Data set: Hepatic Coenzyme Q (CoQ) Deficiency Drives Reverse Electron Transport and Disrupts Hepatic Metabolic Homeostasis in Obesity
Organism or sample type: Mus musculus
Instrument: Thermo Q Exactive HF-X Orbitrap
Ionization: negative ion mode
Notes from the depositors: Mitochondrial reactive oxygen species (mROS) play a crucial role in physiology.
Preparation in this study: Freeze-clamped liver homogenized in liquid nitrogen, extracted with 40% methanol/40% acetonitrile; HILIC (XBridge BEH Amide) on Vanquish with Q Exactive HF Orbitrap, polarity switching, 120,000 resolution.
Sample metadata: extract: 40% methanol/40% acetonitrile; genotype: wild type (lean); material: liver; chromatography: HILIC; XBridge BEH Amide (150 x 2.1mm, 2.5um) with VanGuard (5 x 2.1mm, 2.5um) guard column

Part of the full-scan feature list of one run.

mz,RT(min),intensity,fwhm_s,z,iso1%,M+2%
191.020,10.45,1.1e5,34,1,8,-
349.055,10.54,2.4e4,8,-,-,-
326.074,10.61,5.6e4,7,2,24,-
653.156,10.61,4.0e4,7,1,23,-
181.917,10.61,2.4e4,23,-,-,-
387.118,10.64,3.0e4,11,-,-,-
156.999,10.73,1.5e4,165,-,-,-
134.048,10.90,1.5e5,24,1,5,-
181.917,10.95,1.8e4,16,-,-,-
180.957,11.00,1.2e5,18,-,-,-
140.987,11.14,2.1e4,46,-,-,-
142.996,11.21,7.3e4,310,-,-,-
742.070,11.26,4.1e4,11,1,30,-
141.047,11.26,1.6e4,11,-,-,-
156.944,11.36,1.9e4,14,-,-,-
294.904,11.39,3.7e4,126,-,-,-
146.966,11.47,4.8e4,39,-,-,-
140.987,11.47,1.9e4,18,-,-,-
181.917,11.47,1.7e4,12,-,-,-
505.989,11.49,4.5e4,41,1,13,-
141.048,11.64,1.9e4,50,-,-,-
214.833,11.64,1.6e4,120,-,-,-
423.030,11.72,1.8e4,30,-,-,-
103.957,11.74,1.0e5,95,-,-,-
156.944,11.76,2.6e4,30,-,-,-
158.910,11.86,9.3e4,17,-,-,-
101.061,11.96,1.7e5,270,-,-,-
180.957,11.96,1.4e5,96,-,-,-
162.960,11.96,1.3e5,156,-,-,-
270.943,11.96,1.1e5,203,-,-,-
176.984,11.96,1.0e5,140,-,-,-
228.932,11.96,7.8e4,146,-,-,-
270.003,11.96,6.2e4,95,1,13,-
310.935,11.96,5.2e4,209,-,-,-
178.816,11.96,3.5e4,33,-,-,-
134.973,11.96,2.6e4,145,-,-,-
392.939,11.96,2.5e4,43,-,-,-
181.917,11.96,2.5e4,47,-,-,-
176.818,11.96,2.4e4,30,-,-,-
182.989,11.96,2.4e4,139,-,-,-
368.977,11.96,2.3e4,205,-,-,-
222.915,11.96,1.8e4,68,-,-,-
146.909,11.96,1.8e4,104,-,-,-
434.949,11.96,1.8e4,45,-,-,-
135.093,11.96,1.5e4,191,-,-,-
103.957,11.98,1.0e5,7,-,-,-
286.974,11.98,8.3e4,204,1,7,-
328.985,11.98,4.2e4,209,-,-,-
236.880,11.98,2.9e4,63,-,-,-
376.907,11.98,2.6e4,126,-,-,-
336.776,11.98,2.3e4,93,-,-,-
206.950,11.98,2.2e4,20,-,-,-
452.894,11.98,2.1e4,129,-,-,-
410.988,11.98,1.6e4,81,-,-,-
116.973,11.98,1.6e4,145,-,-,-
334.897,11.98,1.5e4,129,-,-,-
361.987,11.98,1.5e4,20,-,-,-
133.077,12.00,2.1e4,237,-,-,-
262.908,12.00,1.5e4,73,-,-,-
82.030,12.02,8.8e4,78,-,-,-
271.999,12.02,2.6e4,87,-,-,-
140.987,12.02,2.0e4,40,-,-,-
220.945,12.02,1.8e4,184,-,-,-
246.982,12.05,1.4e5,222,-,-,-
100.986,12.05,1.2e5,148,-,-,-
188.940,12.05,9.1e4,154,-,-,-
144.976,12.05,5.0e4,140,-,-,-
352.946,12.05,4.3e4,161,-,-,-
156.944,12.05,3.1e4,24,-,-,-
468.925,12.05,2.0e4,76,-,-,-
158.911,12.07,1.2e5,34,-,-,-
254.962,12.07,2.9e4,119,-,-,-
234.762,12.19,9.8e4,30,-,-,-
103.957,12.22,1.1e5,27,-,-,-
535.085,12.43,1.9e4,32,-,-,-
273.883,12.50,1.5e4,19,-,-,-
236.953,12.57,4.0e4,31,-,-,-
398.954,12.57,1.8e4,32,-,-,-
178.843,12.57,1.8e4,27,-,-,-
178.986,12.57,1.5e4,42,-,-,-
223.020,12.59,7.9e4,218,-,-,-
381.010,12.59,5.4e4,36,1,13,-
486.974,12.59,2.4e4,37,-,-,-
300.010,12.59,1.7e4,36,-,-,-
103.957,12.62,9.1e4,38,-,-,-
263.013,12.62,3.0e4,103,-,-,-
374.993,12.62,2.8e4,29,-,-,-
345.016,12.62,2.4e4,76,-,-,-
176.844,12.62,2.2e4,29,-,-,-
414.985,12.62,2.0e4,30,-,-,-
192.956,12.62,1.6e4,58,-,-,-
213.086,12.64,8.1e4,15,-,-,-
422.915,12.64,2.0e4,36,-,-,-
171.076,12.64,1.7e4,14,-,-,-
141.048,12.66,2.1e4,45,-,-,-
232.764,12.71,1.4e5,18,-,-,-
421.002,12.71,2.9e4,39,-,-,-
305.024,12.71,2.6e4,39,-,-,-
140.987,12.71,2.5e4,29,-,-,-
253.959,12.71,2.1e4,25,-,-,-
